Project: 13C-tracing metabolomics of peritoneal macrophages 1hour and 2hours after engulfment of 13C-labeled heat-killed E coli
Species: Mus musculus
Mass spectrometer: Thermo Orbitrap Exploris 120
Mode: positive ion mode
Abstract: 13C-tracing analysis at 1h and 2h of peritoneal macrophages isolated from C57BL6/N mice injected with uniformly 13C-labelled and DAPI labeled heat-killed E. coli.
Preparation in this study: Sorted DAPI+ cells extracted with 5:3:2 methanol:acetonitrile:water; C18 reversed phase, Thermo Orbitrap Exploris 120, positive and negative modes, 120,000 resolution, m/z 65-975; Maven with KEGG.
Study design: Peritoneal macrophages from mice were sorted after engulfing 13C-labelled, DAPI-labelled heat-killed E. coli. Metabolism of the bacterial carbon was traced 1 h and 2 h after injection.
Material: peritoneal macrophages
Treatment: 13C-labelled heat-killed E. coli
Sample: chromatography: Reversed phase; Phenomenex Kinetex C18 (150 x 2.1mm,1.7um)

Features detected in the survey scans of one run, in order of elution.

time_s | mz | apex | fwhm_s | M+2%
43 | 429.022 | 1.0e5 | 4 | -
43 | 132.066 | 8.5e4 | 4 | -
43 | 342.015 | 8.5e4 | 4 | -
43 | 791.997 | 6.3e4 | 3 | -
43 | 88.076 | 6.2e4 | 6 | -
43 | 236.096 | 6.0e4 | 5 | -
43 | 354.012 | 5.4e4 | 11 | -
43 | 434.992 | 4.9e4 | 4 | -
43 | 99.512 | 1.0e6 | 2 | -
43 | 638.100 | 8.8e5 | 4 | 6
43 | 344.014 | 8.3e5 | 8 | 9
43 | 81.521 | 3.3e5 | 2 | -
43 | 736.078 | 2.1e5 | 3 | -
43 | 69.045 | 1.3e5 | 7 | -
43 | 275.934 | 8.7e4 | 3 | -
43 | 238.952 | 7.0e4 | 7 | -
43 | 229.907 | 6.7e4 | 4 | -
43 | 636.105 | 5.9e4 | 4 | -
43 | 355.011 | 5.8e4 | 6 | -
43 | 641.109 | 5.7e4 | 3 | -
43 | 653.094 | 5.1e4 | 2 | -
43 | 280.097 | 4.8e4 | 11 | -
44 | 123.055 | 4.0e5 | 5 | -
44 | 788.989 | 3.5e5 | 5 | -
44 | 350.021 | 1.1e5 | 5 | -
44 | 309.094 | 1.1e5 | 4 | -
44 | 213.941 | 5.9e4 | 5 | -
44 | 108.023 | 5.8e4 | 3 | -
44 | 709.041 | 5.0e4 | 5 | -
44 | 202.078 | 1.0e6 | 12 | -
44 | 168.983 | 2.1e5 | 6 | -
44 | 712.994 | 8.8e4 | 8 | -
44 | 96.515 | 6.9e4 | 4 | -
44 | 158.037 | 6.2e4 | 5 | -
44 | 303.023 | 6.2e4 | 6 | -
44 | 275.960 | 6.2e4 | 7 | -
44 | 83.060 | 5.8e4 | 10 | -
44 | 540.933 | 5.8e4 | 6 | -
44 | 288.004 | 5.5e4 | 6 | -
44 | 86.097 | 5.1e4 | 6 | -
44 | 187.126 | 4.6e4 | 5 | -
44 | 195.930 | 4.6e4 | 5 | -
44 | 89.507 | 1.1e6 | 1 | -
44 | 172.977 | 5.7e5 | 2 | -
44 | 691.012 | 3.9e5 | 6 | -
44 | 175.031 | 2.4e5 | 4 | -
44 | 236.957 | 2.2e5 | 5 | -
44 | 125.986 | 1.7e5 | 6 | -
44 | 404.236 | 1.2e5 | 34 | -
44 | 111.039 | 1.1e5 | 6 | -
44 | 119.001 | 8.4e4 | 5 | -
44 | 291.907 | 7.8e4 | 9 | -
44 | 110.522 | 7.3e4 | 1 | -
44 | 331.045 | 7.3e4 | 6 | -
44 | 737.081 | 5.3e4 | 3 | -
44 | 786.994 | 5.2e4 | 4 | -
44 | 92.522 | 5.1e4 | 5 | -
44 | 199.180 | 5.0e4 | 10 | -
44 | 110.020 | 9.2e5 | 2 | -
44 | 166.026 | 1.6e5 | 4 | -
44 | 343.212 | 1.5e5 | 63 | -
44 | 789.993 | 1.2e5 | 5 | -
44 | 108.518 | 1.1e5 | 12 | -
44 | 345.996 | 8.7e4 | 4 | -
44 | 103.019 | 8.4e4 | 4 | -
44 | 224.948 | 8.1e4 | 8 | -
44 | 83.536 | 7.3e4 | 8 | -
44 | 329.160 | 6.7e4 | 37 | -
44 | 179.493 | 6.6e4 | 5 | -
44 | 353.011 | 4.7e4 | 8 | -
45 | 102.034 | 5.0e5 | 13 | -
45 | 186.993 | 1.4e5 | 10 | -
45 | 181.996 | 9.2e4 | 11 | -
45 | 694.020 | 7.2e4 | 6 | -
45 | 689.017 | 5.5e4 | 6 | -
45 | 99.531 | 3.8e5 | 19 | -
45 | 708.039 | 1.7e5 | 5 | -
45 | 88.023 | 1.0e5 | 6 | -
45 | 140.988 | 5.9e4 | 5 | -
45 | 177.087 | 5.5e4 | 6 | -
45 | 470.988 | 5.0e4 | 9 | -
45 | 175.012 | 2.4e5 | 8 | -
45 | 346.023 | 9.8e4 | 8 | -
45 | 91.028 | 9.1e4 | 6 | -
45 | 476.953 | 5.1e4 | 9 | -
46 | 488.999 | 1.1e5 | 9 | -
46 | 182.081 | 9.9e4 | 6 | -
46 | 345.997 | 7.9e4 | 5 | -
46 | 210.009 | 7.7e4 | 5 | -
46 | 112.024 | 6.8e4 | 6 | -
46 | 130.008 | 6.1e4 | 56 | -
46 | 90.507 | 3.0e5 | 4 | -
46 | 83.038 | 7.0e4 | 6 | -
46 | 141.959 | 7.3e5 | 2 | -
46 | 118.528 | 1.7e5 | 2 | -
46 | 140.996 | 9.7e4 | 6 | -
46 | 127.979 | 9.0e4 | 8 | -
46 | 145.990 | 6.2e4 | 7 | -
46 | 112.520 | 5.4e4 | 3 | -
46 | 489.985 | 5.1e4 | 9 | -
46 | 78.999 | 4.6e4 | 10 | -
46 | 81.521 | 7.2e5 | 7 | -
46 | 154.990 | 4.3e5 | 3 | -
46 | 174.012 | 2.5e5 | 9 | -
46 | 77.999 | 1.9e5 | 1 | -
46 | 98.014 | 1.1e5 | 14 | -
46 | 481.982 | 7.7e4 | 25 | -
46 | 101.012 | 5.1e4 | 6 | -
46 | 109.515 | 5.0e4 | 6 | -
47 | 488.961 | 7.5e4 | 11 | -
47 | 355.025 | 5.6e4 | 15 | -
47 | 193.930 | 3.3e5 | 29 | -
47 | 126.987 | 7.1e4 | 12 | -
47 | 159.969 | 4.0e5 | 3 | -
47 | 234.957 | 2.5e5 | 27 | -
47 | 211.941 | 1.8e5 | 29 | -
47 | 337.015 | 7.4e4 | 16 | -
48 | 184.986 | 3.3e5 | 23 | -
48 | 141.959 | 1.0e6 | 2 | -
48 | 117.982 | 4.9e4 | 3 | -
48 | 173.980 | 4.6e4 | 11 | -
49 | 105.520 | 9.4e4 | 9 | -
49 | 142.967 | 4.9e4 | 15 | -
49 | 111.550 | 4.8e4 | 39 | -
49 | 170.982 | 5.7e4 | 12 | -
49 | 486.961 | 4.7e5 | 24 | -
49 | 190.988 | 1.3e5 | 13 | -
50 | 159.969 | 5.3e5 | 2 | -
50 | 91.028 | 9.3e4 | 4 | -
50 | 442.971 | 1.2e5 | 25 | -
50 | 484.966 | 6.5e4 | 15 | -
50 | 538.932 | 1.3e5 | 12 | -
50 | 235.960 | 5.0e4 | 36 | -
50 | 238.928 | 4.9e4 | 26 | -
50 | 112.520 | 4.8e4 | 4 | -
50 | 91.505 | 1.4e5 | 9 | -
51 | 172.977 | 1.0e6 | 15 | -
51 | 159.969 | 5.8e5 | 2 | -
51 | 214.004 | 6.7e4 | 13 | -
52 | 87.004 | 4.7e5 | 6 | -
52 | 97.515 | 5.9e5 | 7 | -
52 | 132.102 | 3.9e5 | 11 | -
52 | 143.959 | 5.9e4 | 19 | -
52 | 112.520 | 5.4e4 | 2 | -
53 | 202.078 | 7.9e5 | 1 | -
53 | 68.994 | 2.0e5 | 6 | -
53 | 113.964 | 1.4e6 | 8 | -
53 | 159.969 | 6.0e5 | 2 | -
53 | 101.012 | 5.8e4 | 4 | -
54 | 82.537 | 5.7e5 | 19 | -
54 | 159.969 | 6.8e5 | 2 | -
54 | 68.994 | 1.9e5 | 2 | -
55 | 77.999 | 3.9e5 | 9 | -
55 | 112.520 | 5.0e4 | 4 | -
56 | 118.528 | 3.7e5 | 11 | -
57 | 115.964 | 1.3e5 | 11 | -
57 | 97.515 | 6.7e5 | 5 | -
57 | 87.004 | 5.5e5 | 7 | -
58 | 111.020 | 1.4e6 | 2 | -
58 | 112.520 | 6.5e4 | 3 | -
59 | 90.507 | 4.2e5 | 4 | -
59 | 176.972 | 2.5e5 | 8 | -
59 | 101.012 | 6.7e4 | 5 | -
59 | 82.022 | 4.7e4 | 8 | -
59 | 111.020 | 1.4e6 | 1 | -
59 | 181.996 | 7.1e4 | 3 | -
60 | 68.993 | 2.8e5 | 5 | -
60 | 100.014 | 1.5e5 | 23 | -
60 | 218.139 | 1.3e5 | 6 | -
60 | 102.536 | 5.3e4 | 22 | -
60 | 112.520 | 5.1e4 | 4 | -
60 | 159.969 | 7.7e5 | 7 | -
60 | 158.003 | 2.9e5 | 18 | -
60 | 195.993 | 2.4e5 | 17 | -
60 | 156.991 | 9.5e4 | 15 | -
61 | 115.964 | 1.4e5 | 7 | -
61 | 91.028 | 1.0e5 | 21 | -
61 | 81.521 | 7.8e5 | 14 | -
61 | 202.078 | 8.0e5 | 2 | -
61 | 181.996 | 7.7e4 | 2 | -
62 | 97.515 | 7.2e5 | 4 | -
62 | 68.993 | 2.8e5 | 2 | -
62 | 176.972 | 2.5e5 | 6 | -
62 | 156.991 | 1.0e5 | 3 | -
62 | 90.507 | 4.3e5 | 3 | -
63 | 102.034 | 5.5e5 | 10 | -
63 | 82.537 | 5.3e5 | 2 | -
63 | 112.520 | 5.4e4 | 2 | -
63 | 112.018 | 6.0e5 | 23 | -
63 | 88.509 | 5.2e5 | 16 | -
63 | 158.003 | 2.9e5 | 3 | -
64 | 159.969 | 7.9e5 | 2 | -
64 | 186.956 | 3.8e5 | 11 | -
64 | 143.959 | 4.8e4 | 4 | -
64 | 181.996 | 9.0e4 | 4 | -
64 | 111.020 | 1.3e6 | 1 | -
65 | 101.012 | 5.9e4 | 5 | -
65 | 172.956 | 3.3e5 | 38 | -
65 | 91.505 | 1.5e5 | 16 | -
65 | 156.991 | 1.0e5 | 20 | -
